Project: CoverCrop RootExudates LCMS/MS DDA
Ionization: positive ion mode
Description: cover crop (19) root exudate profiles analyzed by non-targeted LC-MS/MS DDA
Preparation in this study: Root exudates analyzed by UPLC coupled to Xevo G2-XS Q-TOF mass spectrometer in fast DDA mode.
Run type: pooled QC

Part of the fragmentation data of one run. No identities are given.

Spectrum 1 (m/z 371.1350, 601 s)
strong (>30%): 199.1556 331.2011 331.2357
medium (5-30%): 92.0605 134.0442 135.0779 138.0281 148.0854 155.0868 160.0237 165.0599 174.1375 177.1290 209.1352 217.1234 277.0891 319.1183 327.2242

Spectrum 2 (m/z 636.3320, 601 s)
strong (>30%): 133.0863

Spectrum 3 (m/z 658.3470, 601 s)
strong (>30%): 227.2023

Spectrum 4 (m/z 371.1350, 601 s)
strong (>30%): 175.0573 331.2189
medium (5-30%): 67.0590 93.0716 138.1316 139.0745 189.1671 192.9538 200.1537 215.0910 223.1566 245.1566 245.2033 272.2545 295.2071 327.2347 331.1981 342.2392

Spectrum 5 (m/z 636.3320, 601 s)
strong (>30%): 636.3474
weak (<5%): 636.4041

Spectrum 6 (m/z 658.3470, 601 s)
strong (>30%): 227.2024
medium (5-30%): 105.0686

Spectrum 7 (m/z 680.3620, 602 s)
strong (>30%): 680.3743
weak (<5%): 680.4802

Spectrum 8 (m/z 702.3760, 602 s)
strong (>30%): 702.3864
weak (<5%): 177.1228 227.2026

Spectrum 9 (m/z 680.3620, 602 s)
strong (>30%): 105.0671

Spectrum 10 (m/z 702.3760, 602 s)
strong (>30%): 702.3865
medium (5-30%): 227.1983
weak (<5%): 133.0896 227.2097 228.2018 371.1601

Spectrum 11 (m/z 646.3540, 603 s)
strong (>30%): 505.3510 603.3276
medium (5-30%): 164.0111 506.3556 523.3586 604.3308

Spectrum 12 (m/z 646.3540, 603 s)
strong (>30%): 505.3504 603.3266
medium (5-30%): 506.3541 523.3613 604.3315
weak (<5%): 164.0107

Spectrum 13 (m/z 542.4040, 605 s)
strong (>30%): 89.0623 133.0870 155.1777
medium (5-30%): 85.1039 113.1339 117.0942 135.1062 177.1136 178.1182 187.1540 199.2069 220.7630 241.0996 282.2423 290.1601 371.2332 463.2932 463.3199

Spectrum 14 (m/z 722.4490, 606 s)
strong (>30%): 144.0840 299.1036 313.2700 371.1631 373.1563 373.1671 423.7376 533.4439 549.3304 555.8194 622.1730 624.4023 635.5748 676.3740 685.3913 705.4409 709.5205 713.1497

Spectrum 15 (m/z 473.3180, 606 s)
strong (>30%): 317.1515 350.1707 351.1765 391.1987 392.1959
medium (5-30%): 197.0943 224.2401 261.1629 289.1617 307.1753 317.1654 335.1636 345.1441 349.1770 351.1571 351.1904 369.1866 392.1784

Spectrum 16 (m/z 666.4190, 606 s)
strong (>30%): 184.0739
weak (<5%): 185.0785

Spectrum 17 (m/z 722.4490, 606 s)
strong (>30%): 133.0880 295.1084 371.1672 372.1785 373.1676 374.1612 375.2046 393.2763 396.9868 411.1670 431.1233 435.1569 532.4212 549.3109 551.6782 676.9654 692.5201 705.3409

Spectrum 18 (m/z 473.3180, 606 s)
strong (>30%): 350.1741 351.1675 391.1968 392.1932
medium (5-30%): 225.0947 289.1557 289.1654 307.1685 317.1578 321.1899 335.1622 335.1799 345.1669 349.1756 353.1857 369.1894 433.2959 456.3287

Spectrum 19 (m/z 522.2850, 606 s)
strong (>30%): 321.1871 331.1703 335.1667 339.1893 345.1478 349.1810 363.1630 377.1713 381.2072 391.1905 395.1913 413.2297 441.2289
medium (5-30%): 317.1451 353.2152 367.1880 367.2007 377.1860

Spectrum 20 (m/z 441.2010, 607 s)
strong (>30%): 170.1147 171.0844 183.1250 195.1165 211.1187 246.1199 247.1483 275.1914 279.0770 289.1638 293.2285 303.1708 303.1813 308.1817 319.2134 322.1942 331.1728 331.1913

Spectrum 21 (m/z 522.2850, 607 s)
strong (>30%): 307.1755 317.1560 331.1653 335.1622 336.1657 349.1947 353.2106 377.1820 381.2060 391.1893 413.2278 441.2255
medium (5-30%): 363.1549 367.1826 378.1745 382.2096 392.1966 413.2412

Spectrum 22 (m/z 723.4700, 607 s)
strong (>30%): 218.1226 373.1571 387.1442 554.3286 587.3079 683.2692 689.4056

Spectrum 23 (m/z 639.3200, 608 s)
strong (>30%): 603.3947 622.3606

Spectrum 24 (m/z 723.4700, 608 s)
strong (>30%): 90.0619 152.1119 306.2870 416.2927 429.2786 562.2954 585.5211 603.7668 639.3248 666.3541

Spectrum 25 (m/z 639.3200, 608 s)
strong (>30%): 566.1662

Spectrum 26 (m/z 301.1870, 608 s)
strong (>30%): 131.0867 133.1017
medium (5-30%): 91.0587 100.0526 105.0698 109.0990 117.0693 133.1095 134.1028 147.1229 159.1109 173.1328 173.1462 185.1386
weak (<5%): 171.1145 173.1249 197.0127 229.2052

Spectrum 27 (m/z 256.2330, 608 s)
strong (>30%): 172.1689
medium (5-30%): 67.0602 88.0712 88.0752 101.0651 102.0904 102.0957 114.0905 116.1063 119.0914 129.0687 131.0949 132.0961 155.0602 173.1734 174.1228 213.1377 240.0887

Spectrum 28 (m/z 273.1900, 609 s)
strong (>30%): 182.0956 259.1362
medium (5-30%): 103.0540 103.0611 105.0705 105.0773 147.1195 180.0856 182.1058 202.0949 212.2376 217.1023 225.8650 226.1790 237.1732 244.1158 255.1789 258.1062

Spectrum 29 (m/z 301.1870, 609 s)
strong (>30%): 109.1032 117.0742 131.0860 133.0977 133.1062 173.1339
medium (5-30%): 91.0607 95.0803 119.0860 135.1226 143.0889 147.1130 147.1214 157.1083 159.1205 160.1216 181.8694 185.1345

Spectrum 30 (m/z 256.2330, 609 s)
strong (>30%): 172.1726
medium (5-30%): 68.0621 88.0794 88.0881 95.0922 96.0915 102.0902 116.1070 129.0758 131.0894 134.0977 138.0892 157.1018 169.0949 172.1593 172.1849 174.1429 186.1422
